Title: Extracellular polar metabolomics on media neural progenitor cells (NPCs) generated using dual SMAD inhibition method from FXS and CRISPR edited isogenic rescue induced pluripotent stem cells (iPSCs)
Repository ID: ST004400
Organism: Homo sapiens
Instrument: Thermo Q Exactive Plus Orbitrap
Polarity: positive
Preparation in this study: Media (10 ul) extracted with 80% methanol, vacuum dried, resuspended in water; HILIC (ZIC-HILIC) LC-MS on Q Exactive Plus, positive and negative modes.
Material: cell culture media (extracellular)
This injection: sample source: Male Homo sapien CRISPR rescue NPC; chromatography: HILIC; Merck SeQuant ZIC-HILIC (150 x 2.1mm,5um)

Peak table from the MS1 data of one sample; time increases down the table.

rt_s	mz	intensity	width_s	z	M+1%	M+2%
520	217.097	8.1e4	46	-	-	-
520	224.139	7.9e4	42	-	-	-
520	172.144	7.5e4	21	-	-	-
520	328.207	7.0e4	9	-	-	-
520	157.074	5.8e4	9	-	-	-
521	192.113	3.1e5	96	-	-	-
521	180.138	1.6e5	27	-	-	-
521	240.086	1.6e5	10	-	-	-
521	227.033	1.5e5	14	-	-	-
521	166.134	1.5e5	76	-	-	-
521	118.061	1.3e5	10	-	-	-
521	176.139	8.8e4	9	-	-	-
521	214.099	7.9e4	10	-	-	-
521	210.112	7.2e4	177	-	-	-
521	196.097	6.4e4	14	-	-	-
521	180.149	6.2e4	13	-	-	-
523	193.154	1.8e5	130	-	-	-
523	120.081	1.3e5	53	-	-	-
523	194.092	1.1e5	80	-	-	-
523	161.096	6.3e4	13	-	-	-
523	218.081	5.7e4	20	-	-	-
524	204.179	1.4e5	92	-	-	-
524	291.118	1.0e5	16	-	-	-
524	138.091	6.2e4	10	-	-	-
524	122.077	5.6e4	32	-	-	-
526	249.054	1.8e5	10	-	-	-
526	159.091	8.1e4	108	-	-	-
526	163.144	6.8e4	86	-	-	-
526	198.085	6.8e4	7	-	-	-
526	155.137	5.8e4	10	-	-	-
526	236.091	5.6e4	14	-	-	-
526	180.157	5.1e4	17	-	-	-
527	159.076	1.5e5	16	-	-	-
527	303.067	9.6e4	6	-	-	-
527	226.082	8.9e4	7	-	-	-
527	261.056	6.2e4	9	-	-	-
529	146.129	1.6e5	99	-	-	-
529	73.085	1.4e5	99	-	-	-
529	325.049	9.4e4	6	-	-	-
529	130.106	9.1e4	73	-	-	-
529	176.103	9.0e4	11	-	-	-
529	178.105	7.4e4	43	-	-	-
529	273.253	7.0e4	66	-	-	-
529	172.108	6.2e4	23	-	-	-
530	213.018	1.2e5	14	-	-	-
530	333.028	1.2e5	7	-	-	-
530	71.061	9.7e4	92	-	-	-
530	105.106	8.0e4	10	-	-	-
531	152.070	3.0e5	19	-	-	-
531	141.121	2.1e5	92	-	-	-
531	190.097	1.3e5	67	-	-	-
531	136.087	1.2e5	89	-	-	-
531	305.029	1.2e5	9	-	-	-
531	311.033	1.2e5	6	-	-	-
531	289.051	1.0e5	9	-	-	-
531	355.010	1.0e5	9	-	-	-
531	120.091	9.7e4	92	-	-	-
531	127.106	9.7e4	73	-	-	-
531	96.064	7.6e4	57	-	-	-
531	142.050	7.6e4	53	-	-	-
531	212.022	7.0e4	10	-	-	-
533	222.112	1.4e5	53	-	-	-
533	130.123	1.4e5	67	-	-	-
533	118.082	1.4e5	66	-	-	-
533	116.034	1.3e5	13	-	-	-
533	191.081	1.3e5	83	-	-	-
533	148.133	1.3e5	13	-	-	-
533	176.139	8.6e4	37	-	-	-
533	327.011	8.0e4	7	-	-	-
533	282.202	7.8e4	136	-	-	-
533	140.126	7.2e4	20	-	-	-
533	210.133	4.5e4	9	-	-	-
533	166.046	4.5e4	17	-	-	-
534	146.980	2.4e5	208	-	-	-
534	197.041	9.6e4	9	-	-	-
534	310.114	7.8e4	46	-	-	-
534	176.070	4.6e4	16	-	-	-
536	138.066	1.1e5	16	-	-	-
536	326.228	8.0e4	96	-	-	-
536	169.133	7.2e4	50	-	-	-
536	167.093	5.7e4	30	-	-	-
536	152.057	5.7e4	39	-	-	-
536	163.123	5.0e4	24	-	-	-
536	206.092	4.5e4	12	-	-	-
537	182.129	2.1e5	89	-	-	-
537	198.160	6.5e4	55	-	-	-
537	388.341	5.4e4	9	-	-	-
539	87.100	4.9e4	10	-	-	-
540	381.079	7.7e4	22	-	-	-
540	105.074	5.9e4	50	-	-	-
541	276.119	2.0e5	12	-	-	-
541	255.046	7.4e4	12	-	-	-
541	222.116	7.4e4	29	-	-	-
541	178.072	4.8e4	14	-	-	-
541	126.128	4.4e4	14	-	-	-
543	146.027	4.2e5	16	-	-	-
543	235.996	1.3e5	16	-	-	-
543	158.117	9.6e4	76	-	-	-
543	100.022	8.0e4	7	-	-	-
543	452.880	6.2e4	22	-	-	-
544	298.052	1.8e5	17	-	-	-
544	221.003	1.2e5	12	-	-	-
544	320.034	7.4e4	16	-	-	-
544	136.097	7.2e4	78	-	-	-
544	238.176	6.0e4	10	-	-	-
544	193.046	4.2e4	6	-	-	-
546	124.041	1.6e5	40	-	-	-
546	132.987	7.6e4	7	-	-	-
546	178.086	5.7e4	10	-	-	-
546	148.108	5.5e4	9	-	-	-
547	156.991	6.9e4	13	-	-	-
547	180.044	5.6e4	33	-	-	-
547	149.107	5.0e4	36	-	-	-
547	172.071	5.0e4	12	-	-	-
547	186.076	4.6e4	16	-	-	-
549	176.118	3.9e5	90	-	-	-
549	164.118	3.4e5	75	-	-	-
549	208.133	8.9e4	53	-	-	-
549	185.165	8.5e4	136	-	-	-
549	137.107	8.3e4	75	-	-	-
549	133.133	6.3e4	42	-	-	-
549	251.096	5.9e4	7	-	-	-
549	204.087	5.7e4	17	-	-	-
549	196.108	5.4e4	10	-	-	-
549	96.958	4.7e4	7	-	-	-
550	138.091	6.8e4	69	-	-	-
550	328.207	6.5e4	52	-	-	-
550	188.092	6.5e4	19	-	-	-
550	126.066	6.2e4	17	-	-	-
550	140.107	5.4e4	9	-	-	-
550	122.096	4.6e4	19	-	-	-
550	360.149	4.4e4	10	-	-	-
552	162.102	1.3e5	99	-	-	-
552	112.095	1.1e5	93	-	-	-
552	127.058	8.0e4	69	-	-	-
552	137.984	4.4e4	14	-	-	-
553	75.056	6.1e4	10	-	-	-
556	118.083	1.3e5	45	-	-	-
556	173.201	5.2e4	33	-	-	-
557	167.118	1.6e5	86	-	-	-
557	212.212	1.5e5	105	-	-	-
557	118.091	1.5e5	88	-	-	-
557	306.976	1.3e5	13	-	-	-
557	151.983	9.2e4	13	-	-	-
557	341.986	7.5e4	12	-	-	-
557	122.027	6.1e4	13	-	-	-
557	220.133	5.8e4	36	-	-	-
559	284.994	3.6e5	16	-	-	-
559	203.154	1.9e5	13	-	-	-
559	121.076	1.4e5	82	-	-	-
559	326.008	7.9e4	16	-	-	-
559	319.008	7.1e4	9	-	-	-
559	237.196	5.8e4	36	-	-	-
559	152.082	5.7e4	33	-	-	-
559	122.060	5.4e4	26	-	-	-
559	201.160	4.4e4	12	-	-	-
560	304.027	2.0e5	16	-	-	-
560	285.020	2.0e5	13	-	-	-
560	320.004	1.8e5	16	-	-	-
560	129.055	5.7e4	12	-	-	-
560	213.171	4.8e4	13	-	-	-
562	188.139	8.8e4	49	-	-	-
562	281.190	5.5e4	23	-	-	-
562	117.139	5.5e4	26	-	-	-
562	188.092	4.9e4	23	-	-	-
562	313.175	4.3e4	13	-	-	-
562	132.113	4.1e4	12	-	-	-
563	105.106	1.0e5	26	-	-	-
563	140.126	7.6e4	53	-	-	-
563	145.170	4.6e4	36	-	-	-
563	189.113	4.2e4	17	-	-	-
564	155.129	5.7e4	34	-	-	-
564	140.107	4.4e4	30	-	-	-
564	116.144	4.3e4	7	-	-	-
564	249.101	4.3e4	17	-	-	-
566	291.154	3.2e5	13	-	-	-
566	225.123	4.4e4	13	-	-	-
567	89.060	4.9e4	23	-	-	-
569	161.071	5.3e4	26	-	-	-
569	96.958	4.8e4	10	-	-	-
570	105.099	9.9e4	23	-	-	-
570	187.144	6.8e4	80	-	-	-
570	172.133	5.0e4	9	-	-	-
570	131.129	4.9e4	12	-	-	-
570	140.021	4.4e4	9	-	-	-
570	228.170	4.4e4	17	-	-	-
570	100.087	4.0e4	16	-	-	-
572	246.133	6.5e4	10	-	-	-
572	278.994	5.1e4	12	-	-	-
572	155.137	4.7e4	9	-	-	-
572	302.168	4.7e4	12	-	-	-
572	190.050	4.2e4	10	-	-	-
573	209.149	2.2e5	76	-	-	-
573	204.087	5.4e4	27	-	-	-
573	211.144	4.4e4	6	-	-	-
575	158.165	7.9e4	88	-	-	-
575	207.112	4.3e4	12	-	-	-
575	71.069	3.5e4	9	-	-	-
576	149.107	5.6e4	14	-	-	-
576	116.090	5.3e4	7	-	-	-
